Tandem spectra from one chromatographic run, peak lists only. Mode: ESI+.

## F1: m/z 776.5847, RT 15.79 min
184.006 35
504.382 47
521.003 2
522.338 100
593.448 2
717.437 9
758.568 6
759.742 2

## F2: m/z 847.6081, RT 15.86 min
221.870 25
283.050 20
462.548 11
565.265 22
700.204 9
746.496 29
767.447 9
788.197 17
789.530 100
829.229 18

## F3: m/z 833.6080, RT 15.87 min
184.026 10
258.012 10
495.159 100
575.558 15
626.491 17
647.751 14
648.560 26
746.611 11
814.596 13
815.600 47

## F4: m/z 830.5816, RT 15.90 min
184.103 10
570.640 25
571.659 10
645.565 13
743.493 100
744.454 22
749.139 10
771.487 14
772.556 11
812.662 19

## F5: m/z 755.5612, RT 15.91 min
95.086 4
109.102 5
184.074 100
185.078 11
225.223 7
272.298 9
299.261 5
346.336 6
359.330 5
570.551 96

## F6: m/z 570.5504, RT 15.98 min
123.046 4
135.051 8
137.066 5
149.125 6
225.158 47
254.250 19
271.265 5
272.261 100
328.337 11
496.573 15

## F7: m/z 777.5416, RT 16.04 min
110.022 4
120.967 15
184.074 9
207.999 100
225.223 2
272.298 2
448.285 2
570.550 28
592.532 10
690.506 1

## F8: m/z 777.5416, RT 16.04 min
184.033 8
207.976 100
461.276 5
570.550 78
592.554 35
610.574 5
678.623 3
679.592 29
690.476 90
718.558 2

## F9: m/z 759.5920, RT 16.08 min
399.442 17
433.360 13
572.661 18
574.605 31
618.590 48
636.585 9
700.618 22
701.540 100
716.590 40
741.663 28

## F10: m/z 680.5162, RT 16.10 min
125.001 1
184.074 100
185.078 28
186.079 13

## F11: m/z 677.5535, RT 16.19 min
125.001 3
183.993 3
184.074 100
185.078 33
186.079 12
258.275 3
403.316 3
490.881 3
595.633 3
617.766 2

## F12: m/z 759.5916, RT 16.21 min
184.087 7
432.752 7
447.038 7
503.395 6
572.623 15
574.719 14
601.677 6
700.621 14
701.456 100
741.766 13

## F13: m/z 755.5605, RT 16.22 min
184.075 100
184.098 3
185.078 14
225.222 3
272.298 3
299.259 2
359.330 2
514.461 2
570.551 39
755.563 7

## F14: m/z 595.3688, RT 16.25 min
369.082 26
383.241 32
508.558 22
511.714 21
513.371 22
516.114 23
576.750 21
577.541 100
578.655 27
585.952 34

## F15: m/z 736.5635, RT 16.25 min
183.979 83
550.384 9
551.427 18
563.372 7
595.473 70
596.182 3
613.429 3
678.600 100
718.489 88
719.547 14

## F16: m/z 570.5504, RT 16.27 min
121.159 4
135.064 10
137.085 7
149.130 7
151.161 5
207.227 4
225.204 48
254.319 23
272.315 100
328.386 14

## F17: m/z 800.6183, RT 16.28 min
146.983 66
184.075 66
460.256 28
461.256 19
470.268 20
595.474 29
617.456 100
712.492 42
713.496 78
741.454 11

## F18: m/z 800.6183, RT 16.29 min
460.230 18
461.276 12
570.659 11
601.388 12
617.434 16
712.538 37
713.530 37
740.550 16
741.459 100
782.566 10

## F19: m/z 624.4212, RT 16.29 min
213.108 7
223.278 7
313.347 6
465.469 5
534.553 10
537.418 100
550.025 6
567.135 7
606.478 15
614.104 8

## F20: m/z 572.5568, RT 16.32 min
149.149 13
225.138 50
226.187 42
227.195 16
254.268 16
255.256 15
272.293 69
273.274 100
274.296 38
329.322 14

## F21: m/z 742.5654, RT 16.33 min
184.012 78
207.990 9
535.530 100
570.690 12
601.459 7
618.491 15
655.573 14
683.423 51
684.383 9
724.406 9

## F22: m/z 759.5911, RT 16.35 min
281.167 23
419.294 20
433.236 84
447.376 37
574.632 20
699.891 43
700.649 61
701.611 100
741.549 24
742.452 21

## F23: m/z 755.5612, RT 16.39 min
184.074 100
185.078 16
222.015 3
225.224 4
272.299 5
299.260 3
346.336 3
359.331 3
570.550 64
670.436 2

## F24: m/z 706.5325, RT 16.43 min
125.001 1
184.075 100
184.099 1
184.103 1
185.078 28
186.079 11

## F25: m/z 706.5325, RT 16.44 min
184.042 100
185.063 33
186.055 13

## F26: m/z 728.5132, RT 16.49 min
146.983 100
147.986 11
148.987 8
184.074 59
522.462 11
523.466 38
544.445 17
545.448 50
669.441 24
728.510 18

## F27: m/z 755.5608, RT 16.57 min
95.086 4
97.102 2
120.966 3
184.074 100
185.078 13
207.053 2
222.015 17
346.333 2
570.550 33
755.569 4

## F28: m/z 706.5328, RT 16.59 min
125.001 1
184.044 1
184.049 1
184.075 100
185.078 27
186.079 12

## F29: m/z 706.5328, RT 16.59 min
184.009 100
185.002 32
186.020 12

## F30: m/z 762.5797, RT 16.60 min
184.009 16
550.417 5
563.607 9
577.519 26
579.510 5
621.486 100
702.546 6
703.518 32
704.555 10
744.568 7

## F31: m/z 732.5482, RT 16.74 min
184.013 100
185.010 27
186.018 11

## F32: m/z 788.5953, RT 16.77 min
184.074 100
185.078 12
192.201 4
287.265 4
424.042 4
493.943 4
510.512 4
577.523 7
781.289 5
784.527 4

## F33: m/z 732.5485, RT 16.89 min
184.005 100
185.019 33
186.001 12

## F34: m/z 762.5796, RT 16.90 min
184.020 16
576.412 1
577.549 27
589.704 3
603.751 3
621.443 100
622.075 5
704.534 17
744.630 11
745.590 2

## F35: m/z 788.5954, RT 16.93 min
184.010 22
577.495 9
589.645 11
601.581 7
603.578 48
647.600 16
668.501 4
729.595 7
730.622 100
770.593 20

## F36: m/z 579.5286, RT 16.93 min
135.058 17
239.182 50
240.197 45
247.192 18
248.278 20
265.240 77
266.222 100
267.235 40
322.280 16
505.523 17

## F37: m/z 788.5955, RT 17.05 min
184.078 12
368.375 4
589.563 3
602.189 5
603.556 86
647.637 14
729.706 8
730.587 100
770.543 16
771.524 3

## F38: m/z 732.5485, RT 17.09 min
184.042 100
185.020 28
186.011 11
482.439 2
495.366 1

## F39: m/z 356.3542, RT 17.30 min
264.260 7
265.831 4
278.168 5
282.141 3
310.219 4
311.221 2
313.295 10
338.353 100
339.300 7
356.349 99

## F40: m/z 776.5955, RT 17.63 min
184.074 100
185.077 6
207.998 7
265.252 6
437.206 6
463.220 9
577.521 36
591.537 20
658.780 5
733.473 7

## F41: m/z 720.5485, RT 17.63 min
125.001 1
184.054 3
184.075 100
185.078 27
186.079 11
720.555 7

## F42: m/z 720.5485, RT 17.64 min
184.054 100
185.061 29
186.049 12
596.533 3
702.581 2

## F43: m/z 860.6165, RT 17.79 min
110.022 4
120.967 16
207.999 100
264.271 6
283.020 8
653.554 21
674.523 3
675.536 20
773.512 3
801.543 3

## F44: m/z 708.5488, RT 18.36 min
125.001 1
184.051 1
184.074 100
185.078 27
186.079 12

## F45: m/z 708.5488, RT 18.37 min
184.053 100
185.038 27
186.038 12

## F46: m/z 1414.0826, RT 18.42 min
706.002 5
706.674 68
707.602 100
708.544 57
720.566 9
721.572 13
722.519 9
890.659 6
891.684 4
1355.136 4

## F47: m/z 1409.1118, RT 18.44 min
685.516 3
703.527 70
706.473 95
717.558 4
720.499 10
809.609 2
886.466 3
888.911 22
889.583 100
890.338 3

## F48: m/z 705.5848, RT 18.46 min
168.877 1
184.075 100
185.078 27
186.079 12
441.359 1
460.783 1
553.562 1

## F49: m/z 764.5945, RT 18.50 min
184.081 100
480.467 3
524.341 9
577.604 3
579.572 15
591.626 4
623.552 77
706.487 37
734.011 4
746.561 23

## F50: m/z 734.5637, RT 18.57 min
184.042 100
185.063 29
186.048 13

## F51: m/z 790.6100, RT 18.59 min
184.087 19
262.261 4
591.617 17
603.553 6
604.632 11
605.566 67
610.539 12
628.507 9
649.462 96
732.499 100

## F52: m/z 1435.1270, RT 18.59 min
703.546 59
704.566 47
717.554 4
732.533 79
733.546 72
746.566 7
747.660 9
914.289 4
915.553 90
916.594 100

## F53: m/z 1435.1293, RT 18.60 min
685.577 2
703.558 57
717.644 2
732.549 80
733.206 2
746.563 7
914.148 3
915.564 100
916.287 3
1376.075 1

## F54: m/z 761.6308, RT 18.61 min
184.050 75
185.047 45
463.064 21
576.454 23
578.748 15
620.873 25
621.605 31
702.564 100
719.595 39
744.280 58

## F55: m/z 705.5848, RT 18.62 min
104.108 1
125.000 2
184.054 3
184.074 100
185.078 29
186.079 13

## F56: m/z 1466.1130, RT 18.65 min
732.575 64
733.554 100
734.526 51
746.560 9
747.545 13
748.515 9
915.674 2
916.604 6
917.662 4
1406.997 5

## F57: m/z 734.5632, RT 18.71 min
184.072 100
185.102 30
186.101 12

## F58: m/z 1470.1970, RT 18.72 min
732.567 97
733.594 3
735.609 2
736.758 2
738.599 75
746.576 10
752.691 3
915.016 20
915.668 100
916.725 2

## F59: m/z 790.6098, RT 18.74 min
184.031 41
524.291 4
550.384 1
603.618 5
604.501 6
605.578 24
649.516 16
732.493 100
733.305 2
767.548 1

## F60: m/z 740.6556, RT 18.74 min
184.055 100
185.043 29
186.026 10
599.595 5
722.687 20

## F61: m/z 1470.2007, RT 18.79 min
732.537 54
733.527 83
734.505 36
738.634 36
739.627 58
740.694 32
747.542 9
915.529 49
916.576 100
917.601 59

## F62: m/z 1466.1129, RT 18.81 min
732.500 59
733.526 100
734.508 52
746.505 9
747.538 14
748.594 8
915.584 4
916.586 5
917.582 3
1406.852 8

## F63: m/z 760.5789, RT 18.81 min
184.032 99
185.023 25
186.008 8
577.548 4
701.520 100

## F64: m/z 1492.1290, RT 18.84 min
732.517 53
733.523 92
734.544 40
747.533 14
758.550 60
759.565 100
760.548 62
772.566 10
773.618 15
1433.129 12

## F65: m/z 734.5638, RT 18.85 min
184.025 100
185.003 32
186.033 13
482.486 6
496.266 2

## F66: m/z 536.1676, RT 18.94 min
149.046 40
167.057 21
221.086 8
223.065 9
239.097 7
281.053 36
299.064 100
344.979 22
359.031 16
415.039 37

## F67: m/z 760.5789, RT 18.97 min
184.086 100
185.099 27
186.111 10
701.629 2

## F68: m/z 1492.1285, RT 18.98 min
732.589 48
733.584 88
734.592 57
746.623 8
747.597 10
758.559 61
759.598 100
760.588 53
773.712 12
1433.262 9

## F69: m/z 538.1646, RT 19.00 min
281.028 15
282.017 6
283.072 21
301.026 1
417.129 2
505.040 59
505.784 2
520.356 15
521.107 100
522.159 1

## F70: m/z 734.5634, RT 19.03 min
184.040 100
185.039 29
186.052 11
482.465 3

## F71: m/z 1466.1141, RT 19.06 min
732.589 60
733.593 100
734.595 52
746.580 8
747.621 13
748.595 8
915.594 4
916.654 6
917.733 4
1407.070 6

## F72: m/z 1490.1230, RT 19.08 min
731.511 3
732.567 91
733.173 3
746.570 12
757.938 8
758.629 100
772.617 12
915.630 5
941.643 5
1431.118 4

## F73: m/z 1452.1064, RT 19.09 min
720.501 97
732.501 100
733.205 2
734.534 14
746.586 13
903.530 6
915.522 6
1392.405 2
1393.139 6

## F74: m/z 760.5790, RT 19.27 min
184.094 100
185.093 25
186.094 11

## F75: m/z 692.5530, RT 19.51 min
125.001 1
184.045 2
184.054 2
184.075 100
185.078 26
186.079 11
692.556 3

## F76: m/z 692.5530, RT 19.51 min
184.034 100
185.057 29
186.073 13
450.360 1
451.351 4
452.358 5
481.471 1
482.461 2
551.606 1

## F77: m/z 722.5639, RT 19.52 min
184.026 100
185.024 30
186.029 12
597.608 1
598.577 13
705.516 4
722.557 7

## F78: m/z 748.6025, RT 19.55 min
125.001 1
146.983 2
184.051 1
184.075 100
185.078 26
186.079 10

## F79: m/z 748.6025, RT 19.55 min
184.053 100
185.039 29
186.049 11
359.345 7
364.260 38
385.249 16
390.294 18
624.547 15
690.592 3
730.532 12

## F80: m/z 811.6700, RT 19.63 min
184.047 15
185.097 4
207.956 11
605.707 9
627.625 4
714.616 22
725.513 8
752.422 8
753.604 100
768.492 4

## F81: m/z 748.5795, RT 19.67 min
125.001 1
184.050 1
184.074 100
185.078 26
186.079 10

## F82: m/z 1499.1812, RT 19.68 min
746.553 100
747.699 4
752.714 9
753.622 98
760.552 16
767.530 15
831.701 1
929.591 5
936.706 5
1440.083 6

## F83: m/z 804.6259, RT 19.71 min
184.008 3
605.571 100
606.398 2
619.581 56
620.196 2
631.754 1
663.582 8
746.515 41
761.348 2

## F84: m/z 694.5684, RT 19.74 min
184.054 3
184.074 100
185.078 28
186.079 13

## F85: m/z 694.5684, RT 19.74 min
184.038 100
185.027 31
186.028 13

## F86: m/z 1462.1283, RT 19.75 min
714.659 2
716.515 95
730.688 11
746.518 100
747.273 2
760.575 15
769.598 3
899.534 5
929.619 8
1403.063 5

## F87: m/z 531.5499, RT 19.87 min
184.070 5
197.853 3
259.314 14
271.291 2
271.314 100
289.324 23
355.771 2
423.920 2
456.332 2
498.916 2

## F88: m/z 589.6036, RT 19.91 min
251.284 11
265.277 10
491.935 13
495.667 8
513.518 53
515.607 10
531.634 100
532.570 17
533.495 13
571.366 22

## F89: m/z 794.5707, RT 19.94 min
184.025 8
185.016 1
611.500 19
613.600 1
735.523 100
736.123 42

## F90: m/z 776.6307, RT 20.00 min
385.290 20
386.276 34
387.261 24
390.298 73
391.286 100
392.288 56
635.557 8
717.540 6
733.514 4
758.546 26

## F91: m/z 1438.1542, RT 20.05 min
718.570 52
719.545 100
720.546 53
732.616 7
733.596 12
734.553 8
901.521 3
902.566 7
903.639 5
1379.083 5

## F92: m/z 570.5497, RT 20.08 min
121.157 4
123.150 5
135.086 10
149.050 6
225.210 41
254.260 22
271.310 5
272.288 100
328.321 11
496.536 12

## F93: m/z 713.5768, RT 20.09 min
146.063 2
218.072 2
272.298 2
308.120 2
333.409 2
431.180 2
570.547 11
571.557 13
572.489 2
572.557 100

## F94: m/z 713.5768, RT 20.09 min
570.611 11
571.742 20
572.590 100
573.239 3

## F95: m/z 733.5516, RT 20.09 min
120.967 53
145.999 6
164.009 100
184.075 25
225.223 4
448.284 7
570.551 81
592.533 77
690.511 18
733.554 5

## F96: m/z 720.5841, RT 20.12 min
183.981 100
184.998 32
186.014 14

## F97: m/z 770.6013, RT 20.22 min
183.994 100
185.008 21
186.088 6
586.533 1
587.615 1
629.430 4
647.517 2
710.463 7
711.458 7
727.405 18

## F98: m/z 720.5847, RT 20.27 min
104.108 1
125.001 2
184.075 100
184.099 1
184.103 1
185.078 24
186.079 10

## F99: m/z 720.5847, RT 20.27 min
184.018 100
185.031 33
186.015 13

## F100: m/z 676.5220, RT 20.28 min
97.102 5
135.117 5
266.286 8
267.289 10
311.260 71
312.263 100
313.266 66
364.263 6
365.266 13
366.269 10

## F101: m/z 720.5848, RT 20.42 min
184.074 100
185.078 25
186.079 11
720.584 4

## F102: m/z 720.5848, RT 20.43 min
184.018 100
185.022 28
186.049 15
483.415 1

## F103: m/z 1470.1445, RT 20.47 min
734.562 59
735.596 100
736.582 51
748.555 9
749.607 13
750.586 8
917.591 4
918.717 5
919.697 4
1411.079 5

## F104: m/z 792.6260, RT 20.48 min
184.019 15
605.672 6
606.589 5
607.560 43
651.527 67
663.982 2
733.526 47
734.548 100
749.642 5
774.691 10

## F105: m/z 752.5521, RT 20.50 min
364.254 87
365.224 100
366.219 54
387.269 30
388.286 58
389.262 48
390.261 24
391.256 41
392.266 22
734.458 56

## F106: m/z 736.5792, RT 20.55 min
125.000 1
184.074 100
184.098 1
184.103 1
185.078 26
186.079 11

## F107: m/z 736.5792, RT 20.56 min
184.021 100
185.035 26
186.070 13

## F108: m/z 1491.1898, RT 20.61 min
713.682 2
730.566 6
731.593 51
745.660 2
760.564 78
761.680 2
774.574 11
914.734 2
941.908 2
943.583 100

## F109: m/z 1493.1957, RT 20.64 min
732.643 11
733.965 26
734.620 88
748.693 13
759.991 17
760.641 100
762.682 10
774.602 16
943.639 10
945.732 10

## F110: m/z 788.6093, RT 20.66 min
184.002 100
185.038 31
186.062 10
504.361 1
605.605 1

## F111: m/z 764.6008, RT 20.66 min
125.001 2
184.051 2
184.074 100
185.078 46
186.079 47
187.082 11
188.084 2
764.603 1

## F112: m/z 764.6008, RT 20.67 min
183.990 100
185.021 44
185.978 43
187.060 12
188.077 2
506.237 1
507.393 2

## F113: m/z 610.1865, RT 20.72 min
149.046 22
167.056 11
221.086 26
239.096 26
281.053 11
285.011 46
299.063 34
355.072 100
400.986 12
418.997 13

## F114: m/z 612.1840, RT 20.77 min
149.046 27
221.085 28
239.096 30
285.011 42
287.008 33
299.063 28
301.061 23
355.072 60
356.072 39
357.069 100

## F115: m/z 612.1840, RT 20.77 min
221.081 5
223.129 3
281.053 5
282.047 3
283.038 5
355.063 57
356.070 40
357.055 100
373.084 5
578.998 8

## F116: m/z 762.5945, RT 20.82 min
184.035 100
185.052 27
186.043 11
378.319 5
385.297 2

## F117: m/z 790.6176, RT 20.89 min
120.967 1
125.001 2
164.010 3
184.074 100
185.078 44
186.079 41
187.082 9
188.083 1
627.540 1
649.521 4

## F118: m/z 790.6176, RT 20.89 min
184.033 100
185.047 53
186.006 44
187.089 7
508.347 1
524.339 2
649.516 24
730.807 2
731.519 9
747.435 26

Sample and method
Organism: Homo sapiens
MS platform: LTQ Orbitrap Velos
Preparation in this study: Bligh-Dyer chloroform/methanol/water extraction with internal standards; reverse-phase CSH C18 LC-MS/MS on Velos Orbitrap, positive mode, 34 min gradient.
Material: cells
Treatment: viral protein NSP4 plasmid
Strain: HEK293T
Time: 48 h
Project: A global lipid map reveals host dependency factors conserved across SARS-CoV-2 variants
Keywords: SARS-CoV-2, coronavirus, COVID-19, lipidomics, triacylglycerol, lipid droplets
